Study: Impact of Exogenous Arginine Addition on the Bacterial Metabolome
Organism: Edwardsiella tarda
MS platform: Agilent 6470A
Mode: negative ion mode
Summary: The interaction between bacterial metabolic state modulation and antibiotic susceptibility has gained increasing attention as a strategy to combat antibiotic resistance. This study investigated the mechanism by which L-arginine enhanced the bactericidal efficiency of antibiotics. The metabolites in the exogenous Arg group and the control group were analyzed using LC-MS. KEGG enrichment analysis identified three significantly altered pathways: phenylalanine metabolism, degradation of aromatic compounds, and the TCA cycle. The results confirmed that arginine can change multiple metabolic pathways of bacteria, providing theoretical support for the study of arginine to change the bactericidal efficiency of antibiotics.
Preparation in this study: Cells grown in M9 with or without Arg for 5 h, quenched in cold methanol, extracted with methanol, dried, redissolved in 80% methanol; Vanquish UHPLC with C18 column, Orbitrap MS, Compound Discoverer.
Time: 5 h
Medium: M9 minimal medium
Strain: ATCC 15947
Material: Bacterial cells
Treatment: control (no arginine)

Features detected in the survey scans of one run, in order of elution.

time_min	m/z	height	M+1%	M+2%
8.72	510.2456	1.3e6	-	-
8.72	1059.4909	1.0e6	-	-
8.72	115.8961	6.6e5	-	-
8.72	130.9716	5.3e5	-	-
8.73	113.8100	4.1e6	-	-
8.73	991.5019	2.0e6	-	-
8.73	535.2408	1.8e6	-	-
8.73	538.2756	1.4e6	-	-
8.73	113.8126	1.2e6	-	-
8.73	458.1606	1.1e6	-	-
8.73	452.3512	1.1e6	-	-
8.73	114.0608	1.0e6	-	-
8.73	928.4939	9.2e5	-	-
8.73	655.2281	9.0e5	-	-
8.73	600.3140	8.9e5	-	-
8.73	1357.7815	5.6e5	-	-
8.74	479.2405	1.7e6	-	-
8.74	113.8138	7.9e5	-	-
8.74	1383.7963	6.5e5	101	-
8.74	120.8155	5.3e5	-	-
8.75	536.2621	4.5e6	29	-
8.75	535.2792	2.3e6	-	-
8.75	954.5098	1.5e6	63	-
8.75	118.9254	1.3e6	-	-
8.75	581.1826	8.8e5	-	-
8.75	648.2085	6.5e5	-	-
8.75	421.2244	2.8e6	-	-
8.75	458.2466	2.3e6	-	-
8.75	506.2514	1.3e6	-	-
8.75	130.9452	8.4e5	-	-
8.75	569.2734	8.0e5	-	-
8.75	245.0424	8.0e5	-	-
8.75	662.2715	7.8e5	-	-
8.75	963.5204	6.4e5	-	-
8.76	120.5648	2.7e6	-	-
8.76	617.2304	2.6e6	24	-
8.76	492.2335	1.7e6	-	-
8.76	552.2939	1.3e6	-	-
8.76	685.2184	1.0e6	-	-
8.76	483.2368	9.2e5	-	-
8.76	569.3348	8.8e5	-	-
8.76	227.0316	7.8e5	-	-
8.76	275.1679	7.8e5	-	-
8.76	937.5059	7.4e5	-	-
8.76	510.2526	6.5e5	-	-
8.76	269.2116	6.1e5	-	-
8.76	154.0497	6.1e5	-	-
8.76	115.0386	5.1e5	-	-
8.77	482.2794	4.8e6	-	-
8.77	868.4722	2.5e6	52	-
8.77	120.5677	1.0e6	-	-
8.77	419.2210	1.4e6	-	-
8.77	561.2953	8.9e5	-	-
8.78	108.7677	1.0e6	-	-
8.78	936.4587	8.8e5	-	-
8.78	325.1830	7.4e5	-	-
8.78	971.5374	6.1e5	-	-
8.79	877.4859	4.1e6	48	-
8.79	509.2517	2.8e6	-	-
8.79	525.1765	2.2e6	-	-
8.79	899.4666	2.1e6	39	-
8.79	522.2816	1.6e6	-	-
8.79	461.2735	1.6e6	-	-
8.79	588.8968	1.3e6	-	-
8.79	436.2553	8.2e5	-	-
8.79	144.9903	5.8e5	-	-
8.80	396.0757	4.0e6	-	-
8.80	520.2668	4.0e6	26	-
8.80	777.4334	3.9e6	36	-
8.80	480.1956	3.3e6	-	-
8.80	453.1793	2.4e6	-	-
8.80	394.9321	1.1e6	-	-
8.80	228.2280	1.1e6	-	-
8.80	449.1897	9.5e5	-	-
8.80	803.1457	8.4e5	-	-
8.80	209.1901	8.1e5	-	-
8.80	117.9235	5.7e5	-	-
8.80	197.8621	5.5e5	-	-
8.80	105.3501	5.2e5	-	-
8.81	476.2763	4.4e6	27	-
8.81	394.7029	2.2e6	-	-
8.81	398.5899	2.1e6	-	-
8.81	820.4757	1.6e6	-	-
8.81	395.7330	1.6e6	-	-
8.81	226.1812	1.3e6	-	-
8.81	1026.5904	7.9e5	-	-
8.82	396.3629	3.4e6	-	-
8.82	167.0101	2.9e6	-	-
8.82	622.3111	2.2e6	-	-
8.82	949.4068	1.7e6	48	-
8.82	224.7625	1.1e6	-	-
8.82	249.1522	9.9e5	-	-
8.82	134.9204	6.9e5	-	-
8.82	238.9308	5.2e5	-	-
8.82	129.0179	4.8e5	-	-
8.82	478.2565	4.3e6	35	-
8.82	881.4171	3.5e6	37	-
8.82	667.1697	2.7e6	-	-
8.82	397.0743	7.4e5	-	-
8.82	1231.6437	6.6e5	-	-
8.82	140.9848	6.5e5	-	-
8.82	112.9701	6.4e5	-	-
8.83	1022.5588	3.2e6	47	-
8.83	600.1861	1.9e6	-	-
8.83	115.8016	1.5e6	-	-
8.83	577.1880	1.1e6	-	-
8.83	735.1588	1.1e6	-	-
8.83	224.7555	8.3e5	-	-
8.83	273.2064	7.7e5	-	-
8.83	423.2140	6.9e5	-	-
8.83	635.2609	6.8e5	-	-
8.83	308.9972	4.8e5	-	-
8.84	396.2611	2.6e6	-	-
8.84	227.2674	2.6e6	-	-
8.84	512.2885	1.8e6	61	-
8.84	593.1638	1.7e6	-	-
8.84	1044.5427	1.6e6	60	-
8.84	198.9305	1.5e6	-	-
8.84	227.2178	1.4e6	-	-
8.84	595.2999	1.3e6	-	-
8.84	110.9837	8.3e5	-	-
8.84	115.9432	5.7e5	-	-
8.85	152.9944	4.3e6	-	-
8.85	467.2584	1.7e6	-	-
8.85	156.5826	1.4e6	-	-
8.85	441.2511	1.1e6	-	-
8.85	455.1756	9.5e5	-	-
8.85	156.5867	6.5e5	-	-
8.85	115.8042	6.4e5	-	-
8.85	102.9554	6.3e5	-	-
8.86	694.3181	3.9e6	39	-
8.86	580.2867	1.8e6	33	-
8.86	393.8749	1.5e6	-	-
8.86	549.1520	1.3e6	-	-
8.86	463.0223	1.1e6	-	-
8.86	396.2786	8.6e5	-	-
8.86	626.0381	7.7e5	-	-
8.86	558.2809	2.6e6	36	-
8.86	517.3045	1.7e6	46	-
8.86	101.8046	7.2e5	-	-
8.86	156.8336	5.0e5	-	-
8.87	475.2062	1.6e6	-	-
8.87	395.1227	1.3e6	-	-
8.87	762.3047	5.4e5	-	-
8.87	221.9461	5.0e5	-	-
8.87	145.9222	5.0e5	-	-
8.88	115.9214	1.2e6	-	-
8.88	668.1726	8.1e5	-	-
8.88	173.9250	6.9e5	-	-
8.88	605.2846	6.6e5	-	-
8.88	227.2257	6.5e5	-	-
8.88	113.0059	6.0e5	-	-
8.89	180.9718	4.9e6	-	-
8.89	834.4902	2.0e6	47	-
8.89	579.3056	1.4e6	-	-
8.89	317.9510	5.2e5	-	-
8.90	506.2483	4.6e6	27	-
8.90	117.9272	4.3e6	10	-
8.90	241.2164	1.7e6	18	-
8.90	566.3101	1.3e6	-	-
8.90	227.2140	1.3e6	-	-
8.90	109.5653	9.4e5	-	-
8.90	100.9245	6.0e5	-	-
8.91	144.9220	3.1e6	-	-
8.91	129.9743	2.2e6	-	-
8.91	580.3263	1.8e6	27	-
8.91	546.2836	1.3e6	-	-
8.91	178.9620	9.1e5	-	-
8.91	609.3153	8.2e5	-	-
8.91	574.2371	7.1e5	-	-
8.91	519.2954	6.9e5	-	-
8.91	294.9521	4.8e5	-	-
8.92	384.9343	4.0e6	-	-
8.92	242.9426	2.8e6	-	-
8.92	524.2986	8.5e5	-	-
8.92	158.9772	1.5e6	-	-
8.92	310.9304	1.4e6	-	-
8.92	160.9754	9.7e5	-	-
8.92	592.3247	8.4e5	-	-
8.92	306.9188	5.1e5	-	-
8.93	505.2798	1.5e6	-	-
8.93	378.9181	1.4e6	-	-
8.93	226.9651	1.2e6	-	-
8.93	419.2200	6.7e5	-	-
8.94	140.0339	5.3e5	-	-
8.95	521.2976	2.6e6	27	-
8.95	514.8911	7.9e5	-	-
8.95	656.8851	7.6e5	-	-
8.95	102.9305	6.6e5	-	-
8.95	582.8790	5.4e5	-	-
8.96	668.2410	2.4e6	37	-
8.96	617.2314	1.3e6	-	-
8.96	552.2917	5.5e5	-	-
8.96	118.9292	5.4e5	-	-
8.96	133.9221	1.8e6	-	-
8.96	736.2272	8.8e5	-	-
8.96	505.7806	8.4e5	-	-
8.97	120.3169	4.5e6	-	-
8.97	579.3040	1.3e6	-	-
8.97	950.4766	8.5e5	-	-
8.97	118.1641	7.3e5	-	-
8.97	130.9149	7.2e5	-	-
8.97	133.0663	5.3e5	-	-
8.98	469.2566	5.0e6	18	-
8.98	882.4881	4.9e6	48	-
8.98	120.5648	2.7e6	-	-
8.98	120.5676	1.3e6	-	-
8.98	522.2341	1.1e6	-	-
8.98	968.5237	1.1e6	-	-
8.98	1019.5343	8.7e5	-	-
8.98	108.7676	8.0e5	-	-
8.99	877.4862	4.1e6	35	-
8.99	396.2476	3.3e6	-	-
8.99	481.4609	3.2e6	-	-
8.99	118.1645	1.2e6	-	-
8.99	581.1805	1.2e6	-	-
8.99	130.9276	1.0e6	-	-
9.00	476.2767	4.4e6	26	-
9.00	106.9173	3.4e6	-	-
9.00	463.6210	2.9e6	-	-
9.00	536.2605	2.9e6	-	-
9.00	464.9291	2.5e6	-	-
9.00	395.7317	1.3e6	-	-
9.00	915.5501	1.1e6	-	-
9.00	130.9710	8.2e5	-	-
9.00	1347.7700	7.8e5	-	-
9.00	1325.7925	4.7e6	72	38
9.00	566.2040	3.6e6	-	-
9.00	392.8790	3.4e6	-	-
9.00	134.8932	2.0e6	-	-
9.00	584.3174	1.5e6	-	-
9.01	395.1286	1.5e6	-	-
9.01	103.3990	1.0e6	-	-
9.01	107.0282	8.1e5	-	-
9.01	215.1320	6.2e5	-	-
9.02	116.3228	4.3e6	-	-
9.02	468.2877	3.1e6	-	-
9.02	103.3970	2.7e6	-	-
9.02	232.3909	2.0e6	-	-
9.02	562.2075	1.9e6	-	-
9.02	232.6424	1.1e6	-	-
9.02	215.1269	1.0e6	-	-
9.02	103.5086	8.0e5	-	-
9.02	395.1638	3.0e6	-	-
9.02	196.0370	2.6e6	-	-
9.02	116.5706	2.1e6	-	-
9.02	116.3242	1.9e6	-	-
9.02	466.0982	1.7e6	-	-
9.03	131.9458	8.8e5	-	-
9.03	107.0585	8.7e5	-	-
9.03	136.8903	6.7e5	-	-
9.04	461.3166	4.2e6	-	-
9.04	397.5826	3.3e6	-	-
9.04	393.2032	1.1e6	-	-
9.04	232.3980	1.0e6	-	-
9.04	506.2854	4.5e6	-	-
9.04	395.2848	1.6e6	-	-
9.04	1022.5590	1.5e6	-	-
9.04	116.5731	1.1e6	-	-
9.04	265.1474	9.0e5	-	-
9.05	943.5798	4.0e6	49	-
9.05	872.5064	3.7e6	48	-
9.05	509.2519	2.5e6	-	-
9.06	396.2366	4.0e6	-	-
9.06	224.7565	1.9e6	-	-
9.06	803.4485	1.8e6	-	-
9.06	626.0509	1.2e6	-	-
9.07	395.3735	4.5e6	-	-
9.07	167.0101	4.5e6	-	-
9.07	1351.8055	3.4e6	43	-
9.07	900.5385	3.0e6	33	-
9.07	465.4779	2.9e6	-	-
9.07	622.3103	2.0e6	-	-
9.07	462.2930	1.9e6	-	-
9.07	156.5865	1.1e6	-	-
9.07	156.8337	9.5e5	-	-
9.07	110.6104	6.1e5	-	-
9.07	253.2242	3.9e6	-	-
9.07	395.0665	3.2e6	-	-
9.07	520.3024	3.2e6	-	-
9.07	522.1625	3.1e6	-	-
9.07	546.2824	2.9e6	-	-
9.07	156.5826	2.4e6	-	-
9.07	424.8477	1.8e6	-	-
9.07	518.2507	1.7e6	-	-
9.07	118.9254	1.7e6	-	-
9.07	595.2996	1.6e6	-	-
9.07	381.2034	1.3e6	-	-
9.07	601.2553	9.3e5	-	-
9.07	132.9469	8.5e5	-	-
9.07	101.9801	8.2e5	-	-
9.08	363.1930	3.7e6	-	-
9.08	105.3124	2.4e6	-	-
9.08	909.5073	2.3e6	-	-
9.08	419.6553	1.9e6	-	-
9.08	531.1946	1.3e6	-	-
9.08	409.2263	1.1e6	-	-
9.08	254.4264	1.1e6	-	-
9.08	423.0806	8.6e5	-	-
9.09	1048.5761	3.3e6	51	-
9.09	694.3181	2.2e6	-	-
9.09	839.4461	1.7e6	-	-
9.09	105.5631	1.3e6	-	-
9.10	391.1936	4.6e6	33	-
9.10	325.1833	4.2e6	23	-
9.10	829.4643	3.6e6	36	-
9.10	423.2137	2.9e6	-	-
9.10	558.2800	1.9e6	-	-
9.10	512.2872	1.8e6	-	-
9.10	479.1938	1.4e6	-	-
9.10	551.1939	1.3e6	-	-
9.10	252.0163	1.0e6	-	-
9.10	1079.6182	1.0e6	-	-
9.11	625.1986	2.8e6	-	-
9.11	105.5618	2.8e6	-	-
9.11	144.9220	2.5e6	-	-
9.11	420.6662	1.6e6	-	-
9.11	105.8100	1.1e6	-	-
9.11	588.8973	1.1e6	-	-
9.11	523.1639	1.1e6	-	-
9.11	436.2544	8.1e5	-	-
9.11	122.3057	7.7e5	-	-
9.12	848.5047	3.5e6	42	-
9.12	451.2657	3.0e6	-	-
9.12	506.2137	2.6e6	-	-
9.12	494.2877	1.2e6	-	-
9.12	356.1847	1.1e6	-	-
9.12	933.4495	9.4e5	-	-
9.12	1011.5700	8.3e5	-	-
9.13	580.3255	4.4e6	27	-
9.13	113.0719	4.2e6	-	-
9.13	552.2012	4.1e6	30	-
9.13	579.3052	3.2e6	-	-
9.13	566.3090	3.2e6	31	-
9.13	588.2535	2.9e6	-	-
9.13	113.3201	2.2e6	-	-
9.13	507.2706	2.2e6	-	-
9.13	609.3157	1.8e6	-	-
9.13	109.0869	1.5e6	-	-
9.13	656.2394	1.4e6	-	-
9.13	113.3226	1.3e6	-	-
9.13	927.5470	1.3e6	-	-
9.13	693.1857	1.0e6	-	-
9.13	649.2752	1.0e6	-	-
9.13	100.9245	6.3e5	-	-
9.13	210.8702	5.6e5	-	-
9.14	896.5052	4.6e6	43	-
9.14	592.3237	3.0e6	35	-
9.14	577.3243	3.0e6	-	-
9.14	520.9089	1.9e6	-	-
9.14	253.1466	1.7e6	-	-
9.14	524.2969	1.6e6	-	-
9.14	378.9180	1.1e6	-	-
9.14	575.1675	9.1e5	-	-
9.14	626.2006	8.2e5	-	-
9.14	198.9307	7.9e5	-	-
9.14	115.9424	7.9e5	-	-
9.14	116.9506	5.0e5	-	-
9.15	174.9549	4.0e6	-	-
9.15	455.1704	2.3e6	-	-
9.15	449.4134	1.8e6	-	-
9.15	1025.5841	1.4e6	-	-
9.15	422.2919	1.3e6	-	-
9.15	224.7575	1.3e6	-	-
9.15	242.9428	1.2e6	-	-
9.15	298.9423	7.6e5	-	-
9.15	1339.8066	6.5e5	-	-
9.15	134.9203	5.9e5	-	-
9.16	521.2981	5.1e6	32	-
9.16	640.3457	2.0e6	-	-
9.16	505.2787	1.5e6	-	-
9.16	129.9743	1.3e6	-	-
9.16	939.5463	1.3e6	-	-
9.16	117.9349	8.9e5	-	-
9.16	126.0295	8.0e5	-	-
9.16	122.3078	5.8e5	-	-
9.16	158.9772	5.1e5	-	-
9.17	908.5044	4.8e6	-	-
9.17	422.3912	1.9e6	-	-
9.17	551.3103	1.1e6	-	-
9.17	310.9298	7.9e5	-	-
9.17	976.4909	7.4e5	-	-
9.18	418.6660	4.5e6	-	-
9.18	423.8299	4.4e6	-	-
9.18	522.2355	1.2e6	-	-
9.18	601.2550	1.0e6	-	-
9.18	128.9582	7.6e5	-	-
9.19	253.2241	3.0e6	-	-
9.19	515.2879	2.2e6	-	-
9.19	549.2543	1.3e6	-	-
9.19	1019.5349	1.3e6	-	-
9.19	583.2885	1.1e6	-	-
9.19	495.2711	1.1e6	-	-
9.20	1351.8072	3.0e6	77	40
9.20	110.4941	2.8e6	-	-
9.20	116.3244	1.3e6	-	-
9.20	136.8904	9.7e5	-	-
9.20	435.2089	5.1e6	32	-
9.20	422.2535	4.0e6	-	-
9.20	134.8932	2.3e6	-	-
